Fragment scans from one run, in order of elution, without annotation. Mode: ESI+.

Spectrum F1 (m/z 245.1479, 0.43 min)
ABUNDANT (50-100%) | 245.1465
LESS ABUNDANT (15-50%) | 227.0938
LOW ABUNDANCE (0-15%) | 114.0659 120.0775 131.0594 137.0729 156.9810 174.9851 198.9948 230.1147

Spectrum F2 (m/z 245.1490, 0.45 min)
ABUNDANT (50-100%) | 245.1485
LESS ABUNDANT (15-50%) | 183.1179
LOW ABUNDANCE (0-15%) | 85.0291 97.0084 113.0358 130.0936 133.0614 166.0820 191.0163 193.0033

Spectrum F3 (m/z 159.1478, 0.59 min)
ABUNDANT (50-100%) | 159.1463
LESS ABUNDANT (15-50%) | 90.9781 97.9651 106.9891 112.0730 129.1018 141.9586 142.1249 146.0084 148.0365

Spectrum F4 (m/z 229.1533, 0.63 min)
ABUNDANT (50-100%) | 229.1522
LOW ABUNDANCE (0-15%) | 95.0491 100.0749 111.0432 131.1126 139.0355 140.0387 142.0864 166.0895 178.1170

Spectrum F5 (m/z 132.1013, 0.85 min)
ABUNDANT (50-100%) | 86.0986 132.1035
LOW ABUNDANCE (0-15%) | 84.9587 85.0287 87.0985 90.0957 102.9478 104.0588 120.9761 121.9837

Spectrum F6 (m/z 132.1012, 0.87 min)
ABUNDANT (50-100%) | 86.0978 132.0996
LESS ABUNDANT (15-50%) | 114.0927
LOW ABUNDANCE (0-15%) | 84.9591 86.9948 87.1027 102.9709 103.0552 113.0541 130.0234

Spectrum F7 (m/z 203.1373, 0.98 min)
ABUNDANT (50-100%) | 86.0979 132.1005
LESS ABUNDANT (15-50%) | 96.0447 98.1000 101.0269 140.1073 148.0634 155.9697 171.1203 175.1222

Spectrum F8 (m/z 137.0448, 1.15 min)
ABUNDANT (50-100%) | 137.0454
LOW ABUNDANCE (0-15%) | 105.0207 118.9332 134.9988

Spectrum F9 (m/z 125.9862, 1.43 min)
ABUNDANT (50-100%) | 84.9609
LOW ABUNDANCE (0-15%) | 99.0441 102.9705 120.9572 125.9855

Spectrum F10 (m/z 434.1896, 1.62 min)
ABUNDANT (50-100%) | 434.1877
LESS ABUNDANT (15-50%) | 169.0962
LOW ABUNDANCE (0-15%) | 201.0648 235.0611 252.0858 272.1078 304.1133 306.1219 374.1620 392.1770

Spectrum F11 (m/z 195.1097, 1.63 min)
ABUNDANT (50-100%) | 195.1094
LESS ABUNDANT (15-50%) | 135.0422
LOW ABUNDANCE (0-15%) | 84.0798 100.9571 149.0536 150.0502 152.9570 157.0967 166.0723 173.9811

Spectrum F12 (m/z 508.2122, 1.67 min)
ABUNDANT (50-100%) | 508.2139
LESS ABUNDANT (15-50%) | 126.0546 204.0836 305.1314
LOW ABUNDANCE (0-15%) | 138.0533 144.0658 168.0637 245.1168 505.2203 506.1693

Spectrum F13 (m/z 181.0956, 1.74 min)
ABUNDANT (50-100%) | 181.0949
LOW ABUNDANCE (0-15%) | 97.9700 139.0503 139.9605 140.0493 141.9590 159.9676 168.0415 172.1459 173.0759

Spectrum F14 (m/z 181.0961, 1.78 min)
ABUNDANT (50-100%) | 181.0943
LOW ABUNDANCE (0-15%) | 98.0203 135.0682 136.0745 148.0270 159.9677 163.0498 163.0728 178.1118 179.0763

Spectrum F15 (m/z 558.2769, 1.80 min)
ABUNDANT (50-100%) | 558.2731
LESS ABUNDANT (15-50%) | 231.1315
LOW ABUNDANCE (0-15%) | 129.1017 132.0626 227.1048 328.1424 555.1934 555.2561 556.1969 556.2984

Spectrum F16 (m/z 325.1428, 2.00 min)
ABUNDANT (50-100%) | 325.1392
LESS ABUNDANT (15-50%) | 84.0817 120.0802 122.0240 130.0876 154.0503 166.0598 213.1219 323.1651 323.2068

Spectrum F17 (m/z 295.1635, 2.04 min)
ABUNDANT (50-100%) | 86.0978 120.0786 295.1673
LESS ABUNDANT (15-50%) | 84.0460 84.0812 136.0643 147.1178 177.1014 182.1307 277.1169

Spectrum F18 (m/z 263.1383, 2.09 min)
ABUNDANT (50-100%) | 263.1370
LESS ABUNDANT (15-50%) | 86.0990 130.0875 147.1135 150.0582 191.0898 202.0880 220.1296 246.0720
LOW ABUNDANCE (0-15%) | 228.0647

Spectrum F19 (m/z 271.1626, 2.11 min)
ABUNDANT (50-100%) | 271.1637
LOW ABUNDANCE (0-15%) | 121.0777 128.0708 129.1029 130.0893 141.0117 143.1164 149.0574 156.0759 234.0713

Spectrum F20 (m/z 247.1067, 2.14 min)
ABUNDANT (50-100%) | 156.0792 247.1093
LESS ABUNDANT (15-50%) | 160.0729 173.1061 174.0891 184.0755 202.0880 207.0764 229.2049 230.0813

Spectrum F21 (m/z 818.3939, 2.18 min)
ABUNDANT (50-100%) | 818.3922
LESS ABUNDANT (15-50%) | 231.1331 558.2803 655.3259
LOW ABUNDANCE (0-15%) | 211.1085 233.1252 261.1228 374.1726 559.2794 656.3306

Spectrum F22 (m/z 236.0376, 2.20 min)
ABUNDANT (50-100%) | 162.0542
LESS ABUNDANT (15-50%) | 210.0425 220.2147 221.0151 226.0142 236.0388
LOW ABUNDANCE (0-15%) | 97.1061 213.0964 213.9750 217.9752

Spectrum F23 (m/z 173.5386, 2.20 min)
ABUNDANT (50-100%) | 161.0102
LESS ABUNDANT (15-50%) | 138.0084 147.0139 148.0377 149.0431 151.0224 153.0283 162.0478 170.0137
LOW ABUNDANCE (0-15%) | 85.0832

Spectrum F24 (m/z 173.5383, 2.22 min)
ABUNDANT (50-100%) | 148.0390 161.0087 162.0297
LESS ABUNDANT (15-50%) | 132.0995 170.0168
LOW ABUNDANCE (0-15%) | 85.0660 131.9729 138.0152 151.0274 171.0363

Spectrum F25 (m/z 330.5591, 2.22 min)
ABUNDANT (50-100%) | 162.0544 282.0257
LESS ABUNDANT (15-50%) | 190.0499 208.0565 238.0368 246.0059
LOW ABUNDANCE (0-15%) | 116.0721 163.0580 215.1361 220.0228

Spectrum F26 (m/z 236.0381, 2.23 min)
ABUNDANT (50-100%) | 162.0520
LESS ABUNDANT (15-50%) | 201.0990 221.0228 236.0359
LOW ABUNDANCE (0-15%) | 103.9485 134.0560 151.0744 166.0009 190.0498 221.0723

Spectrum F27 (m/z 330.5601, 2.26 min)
ABUNDANT (50-100%) | 162.0537 282.0266
LESS ABUNDANT (15-50%) | 116.0716 190.0480 208.0583 238.0377
LOW ABUNDANCE (0-15%) | 86.0974 215.1360 236.0285 256.0474

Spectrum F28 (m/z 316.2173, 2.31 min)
ABUNDANT (50-100%) | 187.1080 199.1413 307.6767
LESS ABUNDANT (15-50%) | 86.0956 102.0928 116.0727 130.0653 173.1263 273.1371 314.2000

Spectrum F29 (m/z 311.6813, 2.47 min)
ABUNDANT (50-100%) | 110.0712 129.1012 208.0955 235.1038 236.0911 253.1208 278.0981 310.1302 310.1578 310.1749

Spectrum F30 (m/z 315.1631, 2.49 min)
ABUNDANT (50-100%) | 114.0649 236.0869 315.1616
LESS ABUNDANT (15-50%) | 84.0460 120.0799 147.1082 253.1144 278.1012 279.1092 313.1107

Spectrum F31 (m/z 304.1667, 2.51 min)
ABUNDANT (50-100%) | 84.0827 128.0698 143.1175 144.0807 147.1117 159.0890 171.1130 205.0955 302.1320
LESS ABUNDANT (15-50%) | 302.2097

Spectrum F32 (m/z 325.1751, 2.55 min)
ABUNDANT (50-100%) | 325.1743
LESS ABUNDANT (15-50%) | 86.0988 116.0737 215.1385 225.1186
LOW ABUNDANCE (0-15%) | 120.0807 211.1473 306.1776 323.1111 323.1513

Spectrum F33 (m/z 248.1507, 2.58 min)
ABUNDANT (50-100%) | 225.0896 248.1514
LESS ABUNDANT (15-50%) | 155.1165 229.2005
LOW ABUNDANCE (0-15%) | 112.1118 119.0483 210.0662 226.0938 227.1449 240.1370

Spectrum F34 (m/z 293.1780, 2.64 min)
ABUNDANT (50-100%) | 293.1779
LOW ABUNDANCE (0-15%) | 97.0720 107.0500 131.1286 173.1356 214.1141 219.0623 237.0879 255.1070 291.1682

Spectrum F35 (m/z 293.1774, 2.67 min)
ABUNDANT (50-100%) | 293.1750
LOW ABUNDANCE (0-15%) | 114.1011 131.1295 136.0699 166.0923 171.1096 214.1200 222.0760 223.0772 246.0700

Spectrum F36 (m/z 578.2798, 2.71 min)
ABUNDANT (50-100%) | 578.2778
LESS ABUNDANT (15-50%) | 120.0799 575.2700 576.2753
LOW ABUNDANCE (0-15%) | 129.1024 481.2169 541.3346 575.2382 575.3480 576.2105

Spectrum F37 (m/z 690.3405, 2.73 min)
ABUNDANT (50-100%) | 213.1218 690.3375
LESS ABUNDANT (15-50%) | 329.1158 688.3091 688.3508
LOW ABUNDANCE (0-15%) | 164.0706 442.2146 443.2073 636.3038 688.2578

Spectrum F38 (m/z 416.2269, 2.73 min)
ABUNDANT (50-100%) | 416.2275
LESS ABUNDANT (15-50%) | 86.0976 216.1214 414.2227
LOW ABUNDANCE (0-15%) | 116.0722 202.1084 227.1099 248.1502 414.1268 414.1596

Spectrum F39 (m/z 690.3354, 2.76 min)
ABUNDANT (50-100%) | 213.1219 690.3350
LESS ABUNDANT (15-50%) | 672.3311 688.3578
LOW ABUNDANCE (0-15%) | 230.0828 248.0884 301.1217 329.1149 347.1254 688.3228

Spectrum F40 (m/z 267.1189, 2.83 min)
ABUNDANT (50-100%) | 267.1185
LOW ABUNDANCE (0-15%) | 116.0722 164.1180 167.1165 193.0695 225.0704 225.1124 245.1639 255.0404 265.1046

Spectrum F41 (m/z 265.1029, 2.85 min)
ABUNDANT (50-100%) | 265.1028
LOW ABUNDANCE (0-15%) | 86.0989 110.0702 120.0790 121.0996 130.0580 137.0594 143.0955 205.1361 248.1204

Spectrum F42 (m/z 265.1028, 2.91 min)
ABUNDANT (50-100%) | 265.1028
LOW ABUNDANCE (0-15%) | 161.0682 189.0287 196.0919 200.0448 211.1429 219.1107 219.1490 244.1387 248.1192

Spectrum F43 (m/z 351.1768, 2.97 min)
ABUNDANT (50-100%) | 248.1363
LESS ABUNDANT (15-50%) | 243.1433 249.1414 250.1571 349.1556
LOW ABUNDANCE (0-15%) | 143.0960 202.1071 216.1285 266.1465 349.2018

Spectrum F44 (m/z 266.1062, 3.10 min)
ABUNDANT (50-100%) | 182.0476
LESS ABUNDANT (15-50%) | 124.0902 134.0470 191.0677 207.1041 221.1598 222.1204 246.8143 249.1138 266.1064

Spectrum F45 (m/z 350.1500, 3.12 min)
ABUNDANT (50-100%) | 130.0639
LESS ABUNDANT (15-50%) | 86.0979 120.0805 262.1251 334.2174 348.1446 348.1833 350.1474
LOW ABUNDANCE (0-15%) | 188.0724 348.2115

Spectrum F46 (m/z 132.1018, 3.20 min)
ABUNDANT (50-100%) | 132.1032
LESS ABUNDANT (15-50%) | 86.0971
LOW ABUNDANCE (0-15%) | 103.0554 113.9615

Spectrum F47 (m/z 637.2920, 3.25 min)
ABUNDANT (50-100%) | 452.2204 637.2898
LESS ABUNDANT (15-50%) | 164.0716 166.0831 218.1021 311.1352 337.1246 593.2921 619.2730 635.3709

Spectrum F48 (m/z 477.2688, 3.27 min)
ABUNDANT (50-100%) | 187.1427 263.1399 477.2739
LESS ABUNDANT (15-50%) | 116.0711 120.0799 136.0791 215.1392 362.2037 381.0964 459.1324

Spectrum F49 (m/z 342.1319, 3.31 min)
ABUNDANT (50-100%) | 342.1311
LESS ABUNDANT (15-50%) | 163.0738 195.0455 219.0611 278.1662 325.1069 340.1692
LOW ABUNDANCE (0-15%) | 186.1274 223.0566 323.1022

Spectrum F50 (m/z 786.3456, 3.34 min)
ABUNDANT (50-100%) | 786.3474
LESS ABUNDANT (15-50%) | 136.0761 188.0687 306.1457 582.2559
LOW ABUNDANCE (0-15%) | 205.0958 273.1205 290.1488 588.2402 606.2534

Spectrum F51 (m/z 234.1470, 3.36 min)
ABUNDANT (50-100%) | 201.1137 216.1365 234.1444
LESS ABUNDANT (15-50%) | 145.0880 162.0547 173.0818 186.0891
LOW ABUNDANCE (0-15%) | 172.0765 215.1270 217.1445

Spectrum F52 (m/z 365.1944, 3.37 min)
ABUNDANT (50-100%) | 147.1118 255.1731 301.1786 319.1951 363.1762
LESS ABUNDANT (15-50%) | 86.0974 197.1266 207.9210 285.1767 363.2581

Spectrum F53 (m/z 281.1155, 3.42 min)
ABUNDANT (50-100%) | 281.1132
LESS ABUNDANT (15-50%) | 84.0794 107.0536 130.0879 175.0936 230.0594
LOW ABUNDANCE (0-15%) | 120.0797 170.0733 191.0964 249.1096

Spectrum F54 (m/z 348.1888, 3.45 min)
ABUNDANT (50-100%) | 348.1935
LESS ABUNDANT (15-50%) | 128.0616 182.0827 195.1107 267.1692 304.1993 329.1735
LOW ABUNDANCE (0-15%) | 330.2189 331.1917 346.1887

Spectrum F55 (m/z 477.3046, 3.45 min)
ABUNDANT (50-100%) | 86.0966 199.1802 227.1749 475.1992 477.3027
LESS ABUNDANT (15-50%) | 299.1028 362.2130 364.2182 474.2476 475.2440

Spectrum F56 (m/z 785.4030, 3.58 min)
ABUNDANT (50-100%) | 387.2058 785.4078
LESS ABUNDANT (15-50%) | 132.0828 213.1211 288.1389 545.2964 573.2861 574.2862
LOW ABUNDANCE (0-15%) | 639.1555 783.3645

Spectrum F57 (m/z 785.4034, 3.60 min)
ABUNDANT (50-100%) | 785.4048
LESS ABUNDANT (15-50%) | 132.0841 213.1232 387.2044 573.2877 783.3403
LOW ABUNDANCE (0-15%) | 259.1027 545.2851 574.2836 651.3143

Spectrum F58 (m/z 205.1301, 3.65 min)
ABUNDANT (50-100%) | 205.1326
LESS ABUNDANT (15-50%) | 194.0453 203.0478
LOW ABUNDANCE (0-15%) | 123.0093 124.0929 150.0905 171.0351 178.1176 185.0365 191.1511

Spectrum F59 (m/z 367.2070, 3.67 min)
ABUNDANT (50-100%) | 237.1654 271.0595 333.2097 351.0175 365.1978
LESS ABUNDANT (15-50%) | 86.0964 131.0505 197.1317 287.1476 322.1970

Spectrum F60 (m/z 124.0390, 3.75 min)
ABUNDANT (50-100%) | 124.0388
LESS ABUNDANT (15-50%) | 124.0883
LOW ABUNDANCE (0-15%) | 123.0559 124.0147

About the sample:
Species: Mus musculus
Mass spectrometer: maXis
Study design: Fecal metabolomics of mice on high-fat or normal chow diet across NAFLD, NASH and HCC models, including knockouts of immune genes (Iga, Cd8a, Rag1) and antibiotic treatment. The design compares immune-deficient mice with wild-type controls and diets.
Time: 2 months
Treatment: normal chow diet
Strain: C57Bl/6
Health: no IgA
Extract: ethanol-water (9:1)
Method: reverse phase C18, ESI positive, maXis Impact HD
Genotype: Iga knockout
Antibiotics: none
Material: feces
Project: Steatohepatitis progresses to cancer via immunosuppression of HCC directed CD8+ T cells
